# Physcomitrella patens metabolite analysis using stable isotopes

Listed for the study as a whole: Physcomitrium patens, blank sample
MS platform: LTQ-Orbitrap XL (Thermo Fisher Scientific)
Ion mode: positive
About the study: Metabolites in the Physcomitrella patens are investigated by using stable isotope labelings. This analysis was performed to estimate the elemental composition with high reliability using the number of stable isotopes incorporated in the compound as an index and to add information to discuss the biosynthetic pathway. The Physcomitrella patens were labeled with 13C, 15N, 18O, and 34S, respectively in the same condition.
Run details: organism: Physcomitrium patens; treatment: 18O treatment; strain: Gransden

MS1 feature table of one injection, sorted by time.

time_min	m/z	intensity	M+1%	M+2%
0.27	158.003	4.8e5	-	-
0.50	110.020	2.4e5	-	-
0.82	110.020	1.8e5	-	-
0.90	182.985	2.8e5	-	-
1.21	110.020	2.0e5	-	-
1.25	186.956	5.1e5	-	-
1.25	182.985	2.4e5	-	-
1.25	171.149	1.8e5	-	-
1.54	158.961	5.1e5	-	-
1.54	110.020	1.7e5	-	-
1.57	186.956	5.5e5	-	-
1.57	158.003	4.8e5	-	-
1.57	227.983	1.6e5	6	-
1.86	186.956	5.1e5	-	-
1.86	158.003	4.6e5	-	-
2.10	182.985	1.9e5	-	-
2.14	158.003	4.4e5	-	-
2.23	158.961	3.4e5	-	-
2.91	158.003	3.8e5	-	-
3.04	186.956	4.2e5	-	-
3.17	158.961	2.1e5	-	-
3.26	158.003	2.9e5	-	-
3.65	186.956	2.3e5	-	-
3.74	158.961	1.7e5	-	-
4.06	158.003	2.6e5	-	-
4.19	186.956	3.4e5	-	-
4.19	232.980	3.3e5	5	2
4.19	158.961	1.9e5	-	-
4.58	110.009	4.1e6	12	13
4.58	152.036	1.2e6	1	4
4.58	128.019	9.8e5	11	13
4.58	156.014	9.3e5	3	15
4.58	111.010	4.8e5	4	3
4.58	167.013	4.6e5	4	-
4.58	125.986	4.5e5	2	-
4.58	169.046	4.1e5	4	11
4.58	102.034	2.8e5	-	-
4.61	151.035	9.6e6	0	14
4.61	265.016	1.3e6	26	31
4.61	223.989	9.8e5	23	25
4.61	156.014	9.5e5	3	15
4.61	128.019	9.5e5	11	13
4.61	242.000	4.1e5	23	30
4.61	197.041	3.9e5	11	12
4.61	149.953	3.2e5	4	73
4.61	239.967	2.3e5	10	11
4.61	132.998	2.0e5	10	7
4.61	123.040	1.8e5	9	9
4.64	110.009	4.2e6	12	12
4.64	152.037	1.2e6	1	4
4.64	190.979	5.3e5	3	43
4.64	152.038	4.6e5	2	11
4.64	263.933	2.2e5	12	63
4.64	194.975	1.9e5	4	-
4.64	304.960	1.8e5	9	60
4.67	151.035	5.0e6	0	27
4.67	102.034	3.1e5	-	-
4.78	158.003	2.0e5	-	-
4.87	141.959	1.6e5	2	-
4.92	232.980	4.2e5	5	-
4.92	158.961	1.9e5	2	-
5.01	182.985	1.9e5	5	19
5.05	147.113	1.2e6	6	-
5.05	158.003	2.2e5	-	-
5.18	164.074	4.0e5	9	-
5.18	156.077	1.9e5	-	-
5.25	274.873	9.3e5	2	20
5.25	526.757	7.3e5	5	41
5.25	442.796	6.9e5	5	37
5.25	190.912	6.5e5	-	-
5.25	358.835	6.3e5	-	-
5.25	610.719	5.5e5	7	43
5.25	694.680	5.1e5	-	-
5.25	778.641	4.3e5	22	76
5.25	862.603	3.9e5	30	73
5.25	696.678	3.0e5	-	-
5.25	360.833	1.7e5	-	-
5.25	510.784	1.7e5	-	-
5.25	1032.524	1.7e5	-	-
5.25	762.667	1.6e5	-	-
5.25	678.706	1.6e5	-	-
5.28	122.924	8.2e6	1	14
5.28	290.847	5.7e6	3	28
5.28	206.886	4.3e6	1	22
5.28	542.731	2.4e6	6	51
5.28	458.770	2.1e6	6	42
5.28	374.809	1.6e6	4	36
5.28	626.693	1.2e6	7	54
5.28	710.654	9.4e5	12	63
5.28	189.160	9.2e5	7	-
5.28	794.615	8.2e5	27	71
5.28	878.577	5.6e5	24	90
5.28	175.118	4.2e5	-	-
5.28	962.538	4.0e5	27	88
5.28	946.564	3.0e5	29	80
5.28	1048.498	2.3e5	19	30
5.28	546.727	2.1e5	-	-
5.28	1046.500	2.0e5	43	-
5.28	1030.526	1.8e5	-	-
5.28	294.843	1.7e5	-	-
